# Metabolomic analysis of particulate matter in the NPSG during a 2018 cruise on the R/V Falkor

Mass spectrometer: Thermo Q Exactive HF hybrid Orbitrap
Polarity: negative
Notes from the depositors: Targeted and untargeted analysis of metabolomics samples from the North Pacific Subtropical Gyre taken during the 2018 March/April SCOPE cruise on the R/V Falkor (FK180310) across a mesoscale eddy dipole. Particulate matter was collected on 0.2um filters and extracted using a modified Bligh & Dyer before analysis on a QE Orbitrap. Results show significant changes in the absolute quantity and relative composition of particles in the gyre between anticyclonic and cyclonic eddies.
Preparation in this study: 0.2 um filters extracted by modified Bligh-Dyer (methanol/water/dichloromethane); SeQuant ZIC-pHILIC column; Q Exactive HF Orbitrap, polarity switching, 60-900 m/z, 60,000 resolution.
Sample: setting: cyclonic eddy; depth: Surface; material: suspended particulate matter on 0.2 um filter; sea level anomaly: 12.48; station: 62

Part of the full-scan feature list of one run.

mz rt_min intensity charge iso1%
122.035 10.68 3.8e5 - -
110.035 10.68 2.5e5 - -
107.024 10.68 2.5e5 - -
111.055 10.68 2.5e5 - -
124.051 10.68 2.4e5 - -
125.035 10.68 1.9e5 - -
146.071 10.68 1.8e5 - -
93.008 10.68 1.6e5 - -
227.417 10.68 1.6e5 - -
273.135 10.68 1.4e5 - -
213.089 10.68 1.0e5 - -
149.046 10.68 9.8e4 - -
275.114 10.68 9.5e4 - -
135.055 10.68 9.3e4 - -
60.982 10.69 5.6e5 - -
130.040 10.69 3.4e5 - -
189.077 10.69 2.2e5 - -
135.982 10.69 1.0e5 - -
155.071 10.69 9.5e4 - -
61.009 10.71 1.7e5 - -
116.019 10.71 1.1e5 - -
116.927 10.71 8.6e4 - -
144.056 10.72 1.4e5 - -
61.027 10.75 2.2e5 - -
103.998 10.77 9.9e4 - -
61.002 10.78 5.3e5 - -
61.005 10.80 1.5e5 - -
158.007 10.80 1.3e5 - -
60.975 10.80 1.3e5 - -
127.896 10.80 1.0e5 - -
117.055 10.80 8.4e4 - -
60.870 10.83 5.6e5 - -
121.051 10.83 5.2e5 - -
157.051 10.83 4.5e5 - -
65.013 10.83 4.2e5 - -
130.040 10.83 3.9e5 - -
115.039 10.83 3.3e5 - -
186.025 10.83 3.0e5 - -
95.024 10.83 2.7e5 - -
98.024 10.83 2.5e5 - -
128.034 10.84 3.4e5 - -
184.007 10.84 9.7e4 - -
60.967 10.86 6.0e5 - -
194.996 10.86 1.9e5 - -
257.939 10.86 1.4e5 - -
61.017 10.87 5.5e5 - -
102.055 10.87 2.3e5 - -
185.154 10.87 1.1e5 - -
350.867 10.87 9.8e4 - -
152.034 10.89 9.2e4 - -
105.045 10.90 3.8e5 - -
221.067 10.90 1.8e5 - -
180.030 10.90 8.4e4 - -
101.023 10.92 2.4e5 - -
189.040 10.93 2.6e5 - -
111.044 10.93 1.1e5 - -
201.040 10.93 9.3e4 - -
136.051 10.95 3.6e5 - -
75.008 10.95 2.5e5 - -
375.119 10.95 2.0e5 - -
125.035 10.95 1.5e5 - -
203.056 10.95 8.9e4 - -
352.146 10.96 2.8e5 - -
136.076 10.96 1.1e5 - -
174.940 10.96 1.0e5 - -
103.003 10.98 3.1e5 - -
66.009 10.98 2.4e5 - -
114.019 10.98 1.7e5 - -
61.009 10.98 1.4e5 - -
99.019 10.98 1.2e5 - -
111.019 10.98 1.1e5 - -
72.008 10.98 8.9e4 - -
65.013 10.99 4.6e5 - -
92.024 10.99 4.2e5 - -
68.013 10.99 4.1e5 - -
389.126 10.99 2.5e5 - -
65.997 10.99 2.4e5 - -
186.078 10.99 1.7e5 - -
93.008 10.99 1.5e5 - -
96.911 10.99 1.5e5 - -
96.008 10.99 1.4e5 - -
138.066 10.99 1.3e5 - -
121.040 10.99 1.2e5 - -
94.004 10.99 1.1e5 - -
245.103 10.99 9.4e4 - -
166.927 10.99 8.7e4 - -
112.985 10.99 8.4e4 - -
60.870 11.01 5.1e5 - -
87.044 11.01 3.6e5 - -
157.123 11.03 2.8e5 - -
153.019 11.03 1.1e5 - -
112.998 11.03 1.1e5 - -
60.967 11.04 5.4e5 - -
135.970 11.04 2.7e5 - -
111.055 11.04 1.5e5 - -
60.974 11.04 1.2e5 - -
217.108 11.06 1.4e5 - -
179.056 11.06 9.2e4 - -
112.922 11.06 8.3e4 - -
60.870 11.09 4.9e5 - -
